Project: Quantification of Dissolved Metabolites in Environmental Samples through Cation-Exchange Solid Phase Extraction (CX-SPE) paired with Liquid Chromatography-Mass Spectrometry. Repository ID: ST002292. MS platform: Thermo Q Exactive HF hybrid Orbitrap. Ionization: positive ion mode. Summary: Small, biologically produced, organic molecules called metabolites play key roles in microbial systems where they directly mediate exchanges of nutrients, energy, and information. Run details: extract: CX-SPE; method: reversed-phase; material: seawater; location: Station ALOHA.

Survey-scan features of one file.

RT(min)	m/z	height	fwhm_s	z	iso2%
12.71	283.263	7.8e4	6	-	-
12.71	188.563	2.5e5	9	-	-
12.71	408.309	8.8e4	4	1	-
12.72	244.191	3.4e5	4	1	-
12.72	464.395	2.4e5	3	1	-
12.72	226.180	2.8e5	4	1	-
12.72	431.385	1.9e5	3	1	-
12.72	209.154	1.3e5	4	-	-
12.73	384.347	1.4e5	3	1	-
12.73	181.014	1.1e5	17	-	-
12.74	102.092	1.9e5	2	-	-
12.75	91.030	1.4e5	3	-	-
12.75	410.363	9.4e4	3	-	-
12.76	326.378	1.2e5	8	1	-
12.77	188.563	2.2e5	6	-	-
12.77	336.326	4.8e5	4	1	-
12.80	420.369	2.2e5	3	1	-
12.84	124.544	4.4e5	391	-	-
12.86	188.563	2.1e5	5	-	-
12.88	490.411	1.2e5	3	-	-
12.88	378.222	1.0e5	4	1	-
12.88	386.342	3.0e5	4	1	-
12.92	371.316	1.3e5	3	1	-
12.93	326.378	1.4e5	5	1	-
12.93	416.337	1.2e5	4	1	-
12.94	421.293	2.3e5	4	1	-
12.95	446.385	1.6e5	3	1	-
12.97	123.545	1.3e5	318	-	-
13.01	188.564	2.3e5	9	-	-
13.06	102.092	2.0e5	2	-	-
13.06	527.306	7.8e4	3	1	-
13.06	510.280	2.8e5	3	1	-
13.06	555.338	8.3e4	3	1	-
13.08	143.060	2.4e5	229	-	-
13.08	422.294	2.4e5	3	1	-
13.08	111.541	2.3e5	7	-	-
13.08	188.563	2.1e5	2	-	-
13.08	91.030	1.5e5	18	-	-
13.08	181.048	1.4e5	311	-	-
13.08	224.012	1.4e5	232	-	-
13.08	360.324	1.3e5	3	1	-
13.08	237.661	1.0e5	3	-	-
13.09	321.315	3.8e5	3	1	-
13.09	383.400	1.7e5	3	1	-
13.09	463.321	1.5e5	3	1	-
13.09	181.015	1.2e5	12	-	-
13.09	216.096	1.1e5	179	-	-
13.09	222.512	8.6e4	10	-	-
13.09	282.279	8.2e4	4	-	-
13.09	413.266	1.8e5	3	1	-
13.09	94.546	1.2e5	11	-	-
13.10	188.563	2.2e5	2	-	-
13.10	102.092	2.0e5	5	-	-
13.10	95.050	1.4e5	43	-	-
13.10	436.343	1.4e5	3	1	-
13.12	392.238	2.1e5	3	1	-
13.14	628.196	1.7e5	2	1	31
13.17	130.533	2.0e5	267	-	-
13.19	91.030	1.4e5	6	-	-
13.20	94.546	1.0e5	5	-	-
13.22	423.308	1.8e5	3	1	-
13.24	91.030	1.3e5	2	-	-
13.25	102.092	1.8e5	8	-	-
13.27	91.030	1.3e5	2	-	-
13.29	188.564	2.0e5	7	-	-
13.30	181.015	1.2e5	15	-	-
13.38	91.030	1.5e5	9	-	-
13.41	205.017	1.8e5	219	-	-
13.45	188.564	1.9e5	9	-	-
13.46	94.546	1.1e5	14	-	-
13.48	419.316	1.5e5	8	-	-
13.51	188.563	1.8e5	3	-	-
13.52	91.030	1.4e5	6	-	-
13.52	181.014	1.3e5	10	-	-
13.58	188.563	1.8e5	7	-	-
13.58	181.014	1.1e5	2	-	-
13.61	102.092	1.9e5	23	-	-
13.62	91.030	1.4e5	6	-	-
13.63	95.050	1.0e5	13	-	-
13.66	188.563	1.6e5	4	-	-
13.66	105.045	1.0e5	340	-	-
13.67	702.214	1.1e5	3	-	-
13.67	703.215	9.1e4	2	1	30
13.68	91.030	1.3e5	2	-	-
13.71	141.983	8.0e4	208	-	-
13.72	91.030	1.3e5	2	-	-
13.73	188.563	1.4e5	7	-	-
13.73	368.154	1.1e5	3	-	-
13.76	91.030	1.3e5	2	-	-
13.82	91.030	1.4e5	6	-	-
13.85	188.563	1.8e5	32	-	-
13.86	95.050	1.1e5	83	-	-
13.89	553.390	1.3e5	3	1	-
13.92	91.030	1.4e5	7	-	-
13.94	112.018	2.7e5	220	-	-
13.95	132.531	2.0e5	157	-	-
13.98	368.389	1.4e5	3	1	-
14.04	94.546	9.5e4	16	-	-
14.07	91.030	1.3e5	2	-	-
14.12	91.030	1.3e5	4	-	-
14.13	776.232	9.3e4	3	1	53
14.16	564.430	1.1e5	3	1	-
14.19	484.473	1.3e5	5	1	-
14.26	536.166	2.8e5	3	1	26
14.27	91.030	1.4e5	4	-	-
14.33	91.030	1.3e5	4	-	-
14.38	216.940	9.8e4	262	-	-
14.39	91.030	1.3e5	3	-	-
14.41	559.518	2.8e5	3	1	-
14.41	582.594	1.5e5	3	1	-
14.41	91.030	1.4e5	1	-	-
14.42	207.018	7.8e4	163	-	-
14.44	91.030	1.3e5	3	-	-
14.44	188.563	1.2e5	35	-	-
14.51	513.508	1.4e5	13	1	-
14.54	91.030	1.2e5	2	-	-
14.57	91.030	1.3e5	2	-	-
14.57	131.534	4.6e5	237	-	-
14.61	447.347	1.3e5	2	-	-
14.61	318.210	2.2e5	3	2	-
14.61	91.030	1.4e5	2	-	-
14.62	139.988	2.0e5	259	-	-
14.62	553.369	1.6e5	3	1	-
14.62	111.541	1.3e5	46	-	-
14.72	610.185	2.5e5	2	1	29
14.77	610.625	1.2e5	4	1	-
14.78	587.549	2.3e5	4	1	-
14.78	91.030	1.3e5	2	-	-
14.79	214.943	1.5e5	279	-	-
14.85	91.030	1.4e5	4	-	-
14.87	91.030	1.2e5	3	-	-
14.88	762.559	4.1e5	3	1	17
14.88	685.436	2.7e5	3	1	14
14.88	181.014	1.4e5	139	-	-
14.93	210.113	1.1e5	351	-	-
14.96	91.030	1.3e5	4	-	-
14.97	231.875	9.5e4	176	-	-
15.01	91.030	1.3e5	2	-	-
15.09	91.030	1.4e5	5	-	-
15.10	593.599	1.9e5	5	1	-
15.13	684.204	1.2e5	3	1	38
15.13	110.522	1.4e5	18	-	-
15.17	679.431	1.5e5	3	1	-
15.17	91.030	1.2e5	5	-	-
15.27	233.872	9.5e4	158	-	-
15.29	647.459	4.3e5	3	1	13
15.33	391.284	2.5e5	2	1	-
15.33	447.347	1.6e5	2	-	-
15.35	107.050	4.3e5	497	-	-
15.35	110.060	1.3e5	450	-	-
15.37	91.030	1.2e5	3	-	-
15.39	132.102	2.0e5	373	-	-
15.49	264.160	1.3e5	317	-	-
15.58	132.048	1.3e5	394	-	-
15.62	91.030	1.3e5	17	-	-
15.82	568.567	2.3e5	7	1	-
15.88	91.030	1.1e5	83	-	-
15.89	155.154	2.6e5	382	-	-
15.96	152.107	2.5e5	415	-	-
16.02	209.107	1.5e5	391	-	-
16.54	223.988	2.5e5	611	-	-
16.78	824.771	1.1e5	17	-	-
16.84	172.153	1.1e5	614	-	-
16.96	187.126	3.2e5	328	-	-
16.99	415.212	1.1e5	259	-	-
17.05	852.802	1.0e5	22	1	21
17.10	162.907	9.5e4	106	-	-
17.10	260.149	3.7e5	250	-	-
17.14	432.239	1.2e5	203	-	-
17.14	284.041	9.2e4	270	-	-
17.18	229.068	2.2e5	222	-	-
17.30	214.180	1.0e5	176	1	-
17.41	228.084	1.5e5	163	-	-
17.47	250.178	1.3e5	104	-	-
17.80	397.090	9.4e4	77	1	-
17.81	226.200	3.4e5	187	-	-
17.83	94.066	4.1e5	192	-	-
17.88	146.980	2.9e5	201	-	-
17.89	450.140	7.8e4	120	-	-
17.91	233.111	9.6e4	213	-	-
17.93	108.081	2.0e5	196	-	-
17.93	395.241	8.6e4	78	-	-
17.93	122.097	3.7e5	225	-	-
17.97	181.145	5.0e5	1	-	-
17.97	137.107	4.0e5	2	-	-
17.97	193.145	3.9e5	1	-	-
17.97	169.145	3.7e5	1	-	-
17.97	222.171	3.7e5	2	-	-
17.97	220.156	3.6e5	1	-	-
17.97	208.156	3.5e5	1	-	-
17.97	217.120	3.3e5	1	-	-
17.97	233.151	3.1e5	1	-	-
17.97	182.129	2.7e5	1	-	-
17.97	156.113	2.6e5	1	-	-
17.97	205.145	2.5e5	2	-	-
17.97	221.176	2.5e5	1	-	-
17.97	101.108	2.5e5	2	-	-
17.97	155.118	2.4e5	1	-	-
17.97	131.082	2.4e5	2	-	-
17.97	117.102	2.3e5	2	-	-
